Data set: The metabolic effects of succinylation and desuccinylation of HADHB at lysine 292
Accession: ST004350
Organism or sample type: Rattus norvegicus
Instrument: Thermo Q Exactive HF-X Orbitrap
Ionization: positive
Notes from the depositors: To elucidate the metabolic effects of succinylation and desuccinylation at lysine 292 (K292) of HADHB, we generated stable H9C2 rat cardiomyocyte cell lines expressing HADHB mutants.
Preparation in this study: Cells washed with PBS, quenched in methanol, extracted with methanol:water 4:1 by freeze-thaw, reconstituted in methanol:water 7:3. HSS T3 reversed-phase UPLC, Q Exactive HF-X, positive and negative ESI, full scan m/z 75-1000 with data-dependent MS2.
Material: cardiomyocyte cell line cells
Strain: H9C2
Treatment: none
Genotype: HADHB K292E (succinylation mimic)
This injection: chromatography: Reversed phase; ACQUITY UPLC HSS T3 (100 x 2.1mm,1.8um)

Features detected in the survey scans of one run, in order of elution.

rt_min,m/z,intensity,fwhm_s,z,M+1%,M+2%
6.70,466.3296,8.0e6,44,-,-,-
6.70,424.2820,5.9e6,7,-,-,-
6.70,199.1480,4.3e6,4,-,-,-
6.70,286.3110,4.2e6,8,-,-,-
6.70,407.3864,2.7e6,25,-,-,-
6.71,356.3525,5.4e6,7,-,-,-
6.73,410.3102,3.4e6,3,-,-,-
6.73,280.2639,3.2e6,8,-,-,-
6.73,312.3266,2.3e6,15,-,-,-
6.74,425.3434,9.8e6,5,-,-,-
6.74,101.0929,7.1e6,7,-,-,-
6.74,454.3378,6.0e6,4,-,-,-
6.74,199.1691,4.4e6,7,-,-,-
6.74,769.5635,2.4e6,7,-,-,-
6.75,558.4174,9.1e6,4,-,-,-
6.75,382.3163,6.6e6,4,-,-,-
6.75,255.2320,4.9e6,4,-,-,-
6.75,249.1852,3.7e6,3,-,-,-
6.75,774.5378,3.4e6,7,-,-,-
6.76,928.8775,6.4e6,4,-,-,-
6.76,717.5820,6.1e6,4,-,-,-
6.76,602.4458,4.4e6,4,-,-,-
6.76,927.8752,4.1e6,3,-,-,-
6.76,237.2214,3.5e6,4,-,-,-
6.76,760.6692,2.6e6,4,-,-,-
6.76,131.6288,2.3e6,4,-,-,-
6.78,548.5088,5.1e6,4,-,-,-
6.78,547.5035,4.2e6,4,-,-,-
6.78,294.1698,2.8e6,4,-,-,-
6.78,462.2977,1.9e6,10,-,-,-
6.79,163.0751,7.5e6,4,-,-,-
6.79,343.1511,3.5e6,6,-,-,-
6.80,135.0806,5.8e6,4,-,-,-
6.80,205.1228,4.5e6,4,-,-,-
6.80,313.2748,4.3e6,10,-,-,-
6.80,792.5841,4.1e6,7,-,-,-
6.80,296.2598,2.2e6,4,-,-,-
6.80,124.3331,2.1e6,4,-,-,-
6.80,109.1016,1.8e6,7,-,-,-
6.80,84.2867,1.3e6,9,-,-,-
6.81,124.0817,5.5e6,5,-,-,-
6.81,124.0875,3.6e6,4,-,-,-
6.81,95.0861,1.6e6,8,-,-,-
6.83,339.2902,7.1e6,4,-,-,-
6.83,149.0963,5.8e6,4,-,-,-
6.83,744.5566,5.8e6,8,-,-,-
6.83,676.5398,3.4e6,12,-,-,-
6.83,832.5782,3.1e6,11,-,-,-
6.83,140.0110,2.7e6,6,-,-,-
6.84,725.5372,6.7e6,8,-,-,-
6.84,745.5937,4.5e6,8,-,-,-
6.84,835.6040,4.0e6,11,-,-,-
6.84,267.1721,3.6e6,3,-,-,-
6.84,757.5583,3.6e6,22,-,-,-
6.84,775.6033,3.4e6,10,-,-,-
6.84,727.5477,2.7e6,15,-,-,-
6.84,332.3317,1.9e6,7,-,-,-
6.84,786.5110,1.7e6,8,-,-,-
6.84,87.4011,1.6e6,10,-,-,-
6.84,271.3191,1.5e6,7,-,-,-
6.84,78.5028,1.5e6,8,-,-,-
6.84,81.6173,1.5e6,8,-,-,-
6.84,175.8896,1.2e6,6,-,-,-
6.85,352.3065,9.1e6,4,-,-,-
6.85,751.5517,8.9e6,7,-,-,-
6.85,302.2150,5.6e6,13,-,-,-
6.85,701.5549,5.0e6,17,-,-,-
6.85,731.5351,3.8e6,22,-,-,-
6.85,297.2421,2.1e6,4,-,-,-
6.85,190.1416,1.6e6,8,-,-,-
6.85,87.5098,1.2e6,6,-,-,-
6.86,271.2266,6.1e6,6,-,-,-
6.86,766.5701,5.3e6,11,1,57,-
6.86,219.1377,4.4e6,4,-,-,-
6.86,704.5248,4.2e6,12,-,-,-
6.86,770.5729,3.2e6,10,-,-,-
6.86,252.0516,2.9e6,4,-,-,-
6.86,742.5759,2.6e6,11,1,54,-
6.86,728.5177,2.2e6,6,-,-,-
6.86,692.5642,2.0e6,7,-,-,-
6.86,351.1776,1.9e6,3,-,-,-
6.86,833.5848,1.8e6,9,-,-,-
6.86,300.2889,1.7e6,4,-,-,-
6.86,84.6221,1.6e6,10,-,-,-
6.86,494.3592,1.5e6,4,-,-,-
6.86,90.0651,1.5e6,6,-,-,-
6.88,309.2050,9.9e6,4,-,-,-
6.88,346.2213,9.2e6,4,1,15,-
6.88,806.5644,7.0e6,11,-,-,-
6.88,675.5410,6.3e6,30,-,-,-
6.88,754.5313,5.7e6,38,1,62,-
6.88,433.1774,4.3e6,3,-,-,-
6.88,201.1641,3.5e6,4,-,-,-
6.88,837.6169,3.3e6,11,-,-,-
6.88,738.5416,3.1e6,5,-,-,-
6.88,141.0909,1.9e6,3,-,-,-
6.88,450.2040,1.7e6,3,-,-,-
6.88,81.5048,1.6e6,9,-,-,-
6.88,804.5510,1.5e6,5,-,-,-
6.88,183.1341,1.2e6,6,-,-,-
